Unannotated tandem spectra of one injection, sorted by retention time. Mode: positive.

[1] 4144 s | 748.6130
<mz_array>184.005 465.410 185.006 730.750 364.337 491.392 563.562 607.617</mz_array>
<intensity_array>100 15 9 8 6 5 4 4</intensity_array>

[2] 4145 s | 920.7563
<mz_array>903.715 861.706 599.555 601.518 623.549 737.599 621.559 573.500 625.593 885.812</mz_array>
<intensity_array>100 69 64 41 29 15 15 13 12 9</intensity_array>

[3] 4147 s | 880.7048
<mz_array>821.766 184.055 820.743 863.062 597.245 837.585 609.524 862.240 697.739</mz_array>
<intensity_array>100 53 28 9 9 8 5 5 4</intensity_array>

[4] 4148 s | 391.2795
<mz_array>293.354 177.108 373.200 279.163 294.319 275.211 333.110 195.087 285.211 349.294</mz_array>
<intensity_array>100 74 64 53 48 47 42 39 39 34</intensity_array>

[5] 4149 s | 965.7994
<mz_array>905.846 929.609 947.801 878.121 683.696 947.080 927.668 880.840 948.816 937.284</mz_array>
<intensity_array>100 89 88 86 73 72 59 42 39 38</intensity_array>

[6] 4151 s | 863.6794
<mz_array>197.024 831.705 667.679 845.674 832.884 611.576 679.693 781.729 739.624 713.665</mz_array>
<intensity_array>100 48 33 22 21 20 20 18 15 14</intensity_array>

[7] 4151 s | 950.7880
<mz_array>493.434 509.416 603.586 774.713 763.589 619.567 791.653 491.403 916.791 773.719</mz_array>
<intensity_array>100 65 45 42 36 36 22 21 20 19</intensity_array>

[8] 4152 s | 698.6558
<mz_array>681.608 425.517 680.624 655.971 310.813 639.832 432.459 197.137 682.702 489.380</mz_array>
<intensity_array>100 55 38 20 16 16 12 11 11 10</intensity_array>

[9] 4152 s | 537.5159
<mz_array>282.275 95.084 537.522 109.100 97.100 123.115 239.233 299.302 281.293 111.115</mz_array>
<intensity_array>100 87 84 63 41 36 35 27 21 20</intensity_array>

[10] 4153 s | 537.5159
<mz_array>281.304 225.264 519.502 197.154 137.108 239.301 399.427 211.142 176.827 224.167</mz_array>
<intensity_array>100 93 87 67 50 44 43 41 36 33</intensity_array>

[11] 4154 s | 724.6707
<mz_array>715.216 634.019 364.379 650.853 466.390 718.085 666.800 359.446 543.498 681.522</mz_array>
<intensity_array>100 65 49 42 40 39 38 33 32 31</intensity_array>

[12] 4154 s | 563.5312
<mz_array>97.100 111.115 95.084 563.538 109.100 125.131 121.100 123.115 135.115 197.077</mz_array>
<intensity_array>100 49 35 30 30 14 12 11 10 10</intensity_array>

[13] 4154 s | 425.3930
<mz_array>425.394 127.110 109.100 145.120 185.151 95.084 99.116 97.100 123.115 111.115</mz_array>
<intensity_array>100 55 20 16 13 12 8 5 4 3</intensity_array>

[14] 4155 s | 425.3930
<mz_array>281.216 225.202 127.118 263.324 141.123 155.167 85.108 169.113 407.431 183.152</mz_array>
<intensity_array>100 61 48 40 33 32 31 19 16 12</intensity_array>

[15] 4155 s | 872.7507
<mz_array>855.777 184.038 575.564 573.606 601.542 577.664 576.628 599.623 854.744 645.570</mz_array>
<intensity_array>100 22 17 16 15 13 12 11 9 9</intensity_array>

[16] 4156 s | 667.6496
<mz_array>312.357 311.294 650.554 543.577 649.590 585.635 625.418 557.605 611.615 503.503</mz_array>
<intensity_array>100 93 69 63 62 58 49 49 46 41</intensity_array>

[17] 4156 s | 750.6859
<mz_array>184.070 185.074 186.074 387.284 400.990 361.269</mz_array>
<intensity_array>100 26 11 9 5 5</intensity_array>

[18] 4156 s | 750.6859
<mz_array>750.697 184.005 732.688 390.274 364.360 185.100 589.622 493.551 707.640 731.700</mz_array>
<intensity_array>100 53 45 42 36 26 23 23 22 18</intensity_array>

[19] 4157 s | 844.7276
<mz_array>184.070 549.479 571.462 573.479 95.084 109.100 545.449 121.099 599.492 575.495</mz_array>
<intensity_array>100 23 20 18 17 15 15 14 13 12</intensity_array>

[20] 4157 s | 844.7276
<mz_array>827.733 549.514 573.516 575.534 571.468 523.490 545.484 599.533 809.712 547.544</mz_array>
<intensity_array>100 33 26 23 21 21 17 16 15 12</intensity_array>

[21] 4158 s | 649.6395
<mz_array>95.084 649.636 109.100 239.233 97.100 297.274 123.115 99.116 111.115 137.131</mz_array>
<intensity_array>100 96 72 71 65 51 42 34 29 26</intensity_array>

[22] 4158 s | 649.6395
<mz_array>393.390 375.432 337.393 239.250 297.293 211.164 183.084 267.271 225.246 169.142</mz_array>
<intensity_array>100 98 72 60 44 41 39 36 36 35</intensity_array>

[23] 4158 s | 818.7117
<mz_array>184.070 550.482 95.084 546.452 185.074 109.100 549.479 548.466 146.980 135.115</mz_array>
<intensity_array>100 29 28 19 19 17 17 15 15 14</intensity_array>

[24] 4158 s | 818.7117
<mz_array>550.489 802.684 549.514 548.435 578.558 784.762 695.723 524.567 574.507 546.538</mz_array>
<intensity_array>100 83 51 36 28 26 26 25 20 20</intensity_array>

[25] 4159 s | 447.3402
<mz_array>289.207 431.239 373.968 378.333 429.868 287.944 391.062 368.179 438.106 345.373</mz_array>
<intensity_array>100 49 24 24 21 19 18 16 15 15</intensity_array>

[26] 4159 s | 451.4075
<mz_array>97.100 111.115 109.100 95.084 127.110 123.115 121.099 135.115 125.131 451.413</mz_array>
<intensity_array>100 34 17 17 10 7 6 5 5 5</intensity_array>

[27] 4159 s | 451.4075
<mz_array>307.269 289.291 149.095 135.065 123.141 109.118 111.125 177.198 121.068 97.121</mz_array>
<intensity_array>100 40 13 13 12 12 11 11 10 10</intensity_array>

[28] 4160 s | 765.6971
<mz_array>765.707 619.750 641.730 748.654 747.450 620.535 453.270 639.506 667.692 529.640</mz_array>
<intensity_array>100 43 34 18 14 14 11 10 9 9</intensity_array>

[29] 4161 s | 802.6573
<mz_array>184.091 785.005 546.730 574.628 748.799 520.468 774.709 435.291 477.532 552.642</mz_array>
<intensity_array>100 38 14 10 10 7 7 7 7 6</intensity_array>

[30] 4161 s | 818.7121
<mz_array>549.590 523.554 545.524 495.483 521.626 547.563 573.550 575.611 801.835 577.781</mz_array>
<intensity_array>100 72 50 44 34 34 30 27 21 21</intensity_array>

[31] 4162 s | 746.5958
<mz_array>183.972 605.550</mz_array>
<intensity_array>100 18</intensity_array>

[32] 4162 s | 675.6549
<mz_array>97.100 95.084 109.100 111.115 135.115 123.115 121.100 592.630 247.239 265.248</mz_array>
<intensity_array>100 61 54 46 23 22 18 15 14 14</intensity_array>

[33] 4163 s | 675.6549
<mz_array>657.625 393.418 391.404 337.406 401.432 658.608 281.254 323.389 253.201 225.248</mz_array>
<intensity_array>100 94 77 53 49 46 43 41 37 36</intensity_array>

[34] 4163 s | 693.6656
<mz_array>675.700 339.362 313.322 676.586 184.070 423.493</mz_array>
<intensity_array>100 19 11 10 8 5</intensity_array>

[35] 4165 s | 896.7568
<mz_array>879.767 599.547 597.580 601.550 575.594 861.777 625.545</mz_array>
<intensity_array>100 24 22 17 8 7 6</intensity_array>

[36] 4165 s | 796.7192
<mz_array>184.070 551.485 550.482 497.440 496.436 523.455 522.451 579.517 95.084 737.533</mz_array>
<intensity_array>100 40 33 27 26 23 19 16 14 13</intensity_array>

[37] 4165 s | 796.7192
<mz_array>551.543 550.537 496.515 497.504 523.520 579.581 522.557 779.746 578.594 525.520</mz_array>
<intensity_array>100 74 72 67 51 46 39 37 28 28</intensity_array>

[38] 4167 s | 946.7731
<mz_array>601.521 929.785 647.501 649.556 625.536 599.585 311.225</mz_array>
<intensity_array>100 43 15 11 8 5 4</intensity_array>

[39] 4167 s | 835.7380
<mz_array>776.802 817.807 818.736 523.603 497.491 537.536 578.688 535.664 550.603 525.584</mz_array>
<intensity_array>100 95 76 67 60 46 43 41 41 38</intensity_array>

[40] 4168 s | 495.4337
<mz_array>495.433 95.084 109.100 123.115 211.202 183.172 97.100 111.115 137.131 239.233</mz_array>
<intensity_array>100 56 45 21 17 15 14 9 9 7</intensity_array>

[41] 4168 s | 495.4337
<mz_array>439.275 211.192 239.264 183.219 440.374 123.151 137.066 383.205 221.215 267.281</mz_array>
<intensity_array>100 100 64 44 19 16 13 11 5 4</intensity_array>

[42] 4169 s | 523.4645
<mz_array>523.464 95.084 109.100 123.115 211.202 97.100 239.233 137.131 111.115 151.146</mz_array>
<intensity_array>100 53 39 22 20 17 13 12 11 4</intensity_array>

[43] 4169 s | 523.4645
<mz_array>211.158 239.222 123.068 137.158 109.150 266.323 221.244 183.193 151.095 193.164</mz_array>
<intensity_array>100 96 20 16 13 11 10 8 8 8</intensity_array>

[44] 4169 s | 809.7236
<mz_array>791.932 625.909 647.728 507.534 553.547 686.916 525.543 497.393 535.541 637.549</mz_array>
<intensity_array>100 50 47 42 40 36 32 30 29 22</intensity_array>

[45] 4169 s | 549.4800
<mz_array>549.480 95.084 109.100 123.115 265.249 97.100 211.203 135.115 121.100 111.115</mz_array>
<intensity_array>100 16 12 8 8 8 7 7 6 5</intensity_array>

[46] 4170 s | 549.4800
<mz_array>265.226 211.157 237.197 239.210 321.304 247.224 313.293 475.514 219.169 285.295</mz_array>
<intensity_array>100 48 37 28 25 22 21 19 15 12</intensity_array>

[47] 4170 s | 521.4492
<mz_array>521.448 95.084 109.100 121.100 97.100 135.115 123.115 183.172 111.115 149.130</mz_array>
<intensity_array>100 98 72 37 36 36 32 20 18 18</intensity_array>

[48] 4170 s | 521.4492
<mz_array>265.189 237.157 211.095 183.115 285.175 247.170 321.238 135.104 447.401 219.154</mz_array>
<intensity_array>100 63 41 40 23 21 20 19 18 17</intensity_array>

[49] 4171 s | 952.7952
<mz_array>623.514 669.479 670.564 624.583 647.664 574.497 671.518 548.491 765.741 492.467</mz_array>
<intensity_array>100 90 61 53 53 52 50 48 32 29</intensity_array>

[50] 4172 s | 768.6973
<mz_array>523.611 495.500 551.632 467.393 579.549 709.648 751.916 537.571 496.116</mz_array>
<intensity_array>100 97 49 14 12 11 5 5 4</intensity_array>

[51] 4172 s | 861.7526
<mz_array>184.071 178.100 251.909 334.309 659.819 188.118 577.489 634.538 503.188 534.593</mz_array>
<intensity_array>100 19 18 18 17 17 17 17 17 16</intensity_array>

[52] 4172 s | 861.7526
<mz_array>607.513 581.573 585.526 609.472 605.683 623.911 635.812 583.604 634.551 639.703</mz_array>
<intensity_array>100 77 76 66 63 57 51 47 44 41</intensity_array>

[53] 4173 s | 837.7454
<mz_array>654.605 184.070 778.600 146.979 164.022 661.623 694.299 348.690 325.858 663.217</mz_array>
<intensity_array>100 56 34 16 8 8 8 7 7 7</intensity_array>

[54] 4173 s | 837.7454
<mz_array>778.760 819.829 583.426 581.649 820.858 779.607 569.494 555.499 794.944 546.540</mz_array>
<intensity_array>100 39 25 24 19 19 18 12 8 8</intensity_array>

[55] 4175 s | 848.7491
<mz_array>577.501 549.471 576.498 548.467 184.070 95.084 575.493 109.100 121.099 547.463</mz_array>
<intensity_array>100 80 74 67 39 31 28 26 24 21</intensity_array>

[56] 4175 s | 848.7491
<mz_array>577.534 549.494 576.558 831.787 548.497 575.574 603.659 547.537 578.550 602.579</mz_array>
<intensity_array>100 75 74 71 54 27 20 19 10 10</intensity_array>

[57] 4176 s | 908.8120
<mz_array>184.070 283.259 563.494 185.074 311.290 95.084 186.075 109.100 121.100</mz_array>
<intensity_array>100 17 16 13 12 6 5 4 4</intensity_array>

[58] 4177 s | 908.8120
<mz_array>849.854 890.394 311.224 283.238 625.327 891.942 563.517 876.564 653.542 184.081</mz_array>
<intensity_array>100 89 76 52 44 43 37 33 32 29</intensity_array>

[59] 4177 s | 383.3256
<mz_array>327.078 365.302</mz_array>
<intensity_array>100 17</intensity_array>

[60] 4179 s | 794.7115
<mz_array>523.490 549.524 521.474 495.475 577.530 777.689 551.570 493.485 605.623 467.420</mz_array>
<intensity_array>100 90 85 82 58 29 10 9 7 5</intensity_array>

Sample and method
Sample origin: Homo sapiens
Instrument: LTQ Orbitrap Velos
Study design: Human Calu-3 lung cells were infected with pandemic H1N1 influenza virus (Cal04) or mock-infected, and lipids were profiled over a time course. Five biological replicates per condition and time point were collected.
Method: lipidomics LC-MS/MS, positive mode, C18 column, LTQ Orbitrap Velos
Strain: Calu-3
Extract: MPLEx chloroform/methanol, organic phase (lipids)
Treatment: pandemic H1N1 influenza virus (Cal04)
Time: 36 h
Material: cultured lung cells, lipid extract
Data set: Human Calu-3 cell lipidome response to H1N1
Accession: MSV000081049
